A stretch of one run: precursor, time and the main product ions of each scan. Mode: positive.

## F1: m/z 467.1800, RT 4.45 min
       m/e       Int.
  435.1163       1000
  434.1545        843
  433.1950        126
  411.0886        212
  410.1092        226
  409.1176         69
  389.1682        645
  388.1819        535
  387.1779        122
  333.1065         41

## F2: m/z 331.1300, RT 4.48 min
       m/e       Int.
  275.0667       1000
  231.0417        455
  227.0630         78
  180.9993         84
  174.9663        643
  101.0141         41
   83.0100        100

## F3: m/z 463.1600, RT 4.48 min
       m/e       Int.
  463.1643        276
  407.1019       1000
  351.0393        183
  275.0078        117

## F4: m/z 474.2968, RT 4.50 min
       m/e       Int.
  457.2489         82
  456.2746        158
  455.3061         85
  438.2996         40
  437.3033         59
  413.4118         40
  388.1603         40
  387.1069       1000
  331.1332         34

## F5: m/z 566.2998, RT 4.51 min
       m/e       Int.
  549.2441        208
  548.2446        261
  536.3934         58
  507.2117         66
  506.3365         56
  493.1113        107
  479.1494         76
  467.0422         63
  465.0975       1000
  387.1970        138

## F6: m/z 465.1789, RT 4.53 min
       m/e       Int.
  433.1497       1000
  409.1217        261
  387.1902        656
  331.1593         40

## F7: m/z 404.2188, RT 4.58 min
       m/e       Int.
  387.9569         88
  386.7890       1000
  368.1194         90
  355.1567        164
  331.2088        104
  311.8847         94
  275.1502         82
  243.1096        103
  225.1014         99
  174.9855         93

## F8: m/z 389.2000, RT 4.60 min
       m/e       Int.
  389.1987        296
  333.1360       1000
  332.1338        304
  277.0727         35

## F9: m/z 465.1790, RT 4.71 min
       m/e       Int.
  447.2081         85
  433.1168       1000
  415.1400         80
  409.0837        333
  387.1508        868
  369.2144         74
  331.1354         38

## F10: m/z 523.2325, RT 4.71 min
       m/e       Int.
  465.2185        278
  463.1632        328
  460.8201       1000
  442.8078        920
  425.1393        331
  387.2076        378
  369.2210        245
  367.0018        291
  362.8433        483
  303.1650        346

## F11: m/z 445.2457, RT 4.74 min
       m/e       Int.
  429.1077        387
  427.1754       1000
  409.0941        228
  407.7967        272
  400.0173        178
  391.3254        260
  343.2357        265
  341.1216        205
  333.1334        279
  321.1093        168

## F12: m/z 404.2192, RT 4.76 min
       m/e       Int.
  395.9644        272
  387.3033       1000
  385.3988        231
  370.3219        197
  348.1795        503
  347.1550        334
  346.1900        185
  306.7553        485
  273.3053        209
  124.1345        177

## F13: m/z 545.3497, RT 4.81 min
       m/e       Int.
  528.3066        310
  527.3058       1000
  526.3892        203
  513.3965        199
  489.1041        176
  487.0360        284
  485.0447        487
  471.2511        345
  447.1472        198
  409.0034        310

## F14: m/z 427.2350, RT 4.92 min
       m/e       Int.
  410.2661        204
  409.3039        994
  392.0068        108
  391.2968        107
  367.0675        102
  328.9698        355
  287.2339        193
  269.1302       1000
  267.2135         99
  128.9564        118

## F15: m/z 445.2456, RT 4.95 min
       m/e       Int.
  436.8662        236
  429.1342        908
  428.3162        137
  427.3187       1000
  413.1613         98
  409.2710        439
  389.1707        137
  385.1723        385
  343.1881        123
  223.1859        109

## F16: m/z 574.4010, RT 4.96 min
       m/e       Int.
  557.1674        660
  556.3527       1000
  555.4343        790
  542.5345        265
  539.3655        299
  515.1298        342
  514.3046        197
  488.2572        184
  487.3508        470
  186.0309        232

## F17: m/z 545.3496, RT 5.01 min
       m/e       Int.
  545.3488        626
  527.9669        282
  527.3214       1000
  489.0965        857
  484.8921        449
  450.1339        607
  431.1963        363
  394.2454        567
  393.2160        588
  315.1335        324

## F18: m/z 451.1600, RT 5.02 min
       m/e       Int.
  451.1644        449
  433.1544        551
  395.1017        924
  387.1935        586
  377.0916        406
  369.1829         83
  339.0395        141
  331.1305       1000
  231.0783         79
  165.0313        148

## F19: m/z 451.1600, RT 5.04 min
       m/e       Int.
  433.0855        594
  395.0776       1000
  394.1388         79
  387.1338        648
  331.1183         50

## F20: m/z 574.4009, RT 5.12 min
       m/e       Int.
  566.1645        197
  565.4417        219
  557.4702        334
  556.6887        541
  555.8932        292
  518.1724        260
  514.8918        277
  488.2545        492
  487.1039       1000
  431.2256        168

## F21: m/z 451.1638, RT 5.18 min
       m/e       Int.
  433.1129        505
  432.4710         33
  395.0502       1000
  394.2053         32
  387.1498        542
  331.0823         47

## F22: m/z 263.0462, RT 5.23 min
       m/e       Int.
  245.0862       1000
  205.1127        102
  203.1084         74
  195.0959         72
  189.1663         78
  165.0717         94
  151.1469         71
  135.0585         76
  121.1301         82
  109.0622         85

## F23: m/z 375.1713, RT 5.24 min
       m/e       Int.
  375.1723        651
  319.1093       1000
  263.0469        441

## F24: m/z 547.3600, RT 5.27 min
       m/e       Int.
  538.2116         95
  530.3433        362
  529.3676        368
  528.7516        112
  488.2558        105
  487.2195       1000
  448.9940        142
  362.3253        189
  323.2273         78
  284.9001        133

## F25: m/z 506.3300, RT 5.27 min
       m/e       Int.
  489.3034        606
  433.2407       1000
  432.2381        301
  377.1781        677
  376.1757        438
  375.1718         66

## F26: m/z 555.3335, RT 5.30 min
       m/e       Int.
  546.7273        282
  538.2621        710
  537.2976       1000
  536.3633        198
  519.2294        456
  511.2093        167
  497.0607        192
  495.2319        293
  457.0807        551
  419.0418        169

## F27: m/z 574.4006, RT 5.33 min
       m/e       Int.
  574.4088        991
  557.4696        237
  556.4501       1000
  555.4619        663
  514.4718        379
  488.4078        895
  487.3674        885
  453.2353        275
  431.1947        403
  219.0319        259

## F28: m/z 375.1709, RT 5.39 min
       m/e       Int.
  375.1722        642
  319.1093       1000
  263.0468        444

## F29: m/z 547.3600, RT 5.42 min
       m/e       Int.
  530.2755        269
  529.2556        575
  515.3691         81
  511.2146         63
  488.1759        136
  487.2068       1000
  486.3618        124
  479.1426         54
  459.2393         61
  255.2390         53

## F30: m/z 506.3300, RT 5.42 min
       m/e       Int.
  489.3037        587
  433.2409       1000
  432.2374        320
  377.1785        658
  376.1753        423
  375.1735         89

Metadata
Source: Homo sapiens
MS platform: LTQ Velos ETD
Study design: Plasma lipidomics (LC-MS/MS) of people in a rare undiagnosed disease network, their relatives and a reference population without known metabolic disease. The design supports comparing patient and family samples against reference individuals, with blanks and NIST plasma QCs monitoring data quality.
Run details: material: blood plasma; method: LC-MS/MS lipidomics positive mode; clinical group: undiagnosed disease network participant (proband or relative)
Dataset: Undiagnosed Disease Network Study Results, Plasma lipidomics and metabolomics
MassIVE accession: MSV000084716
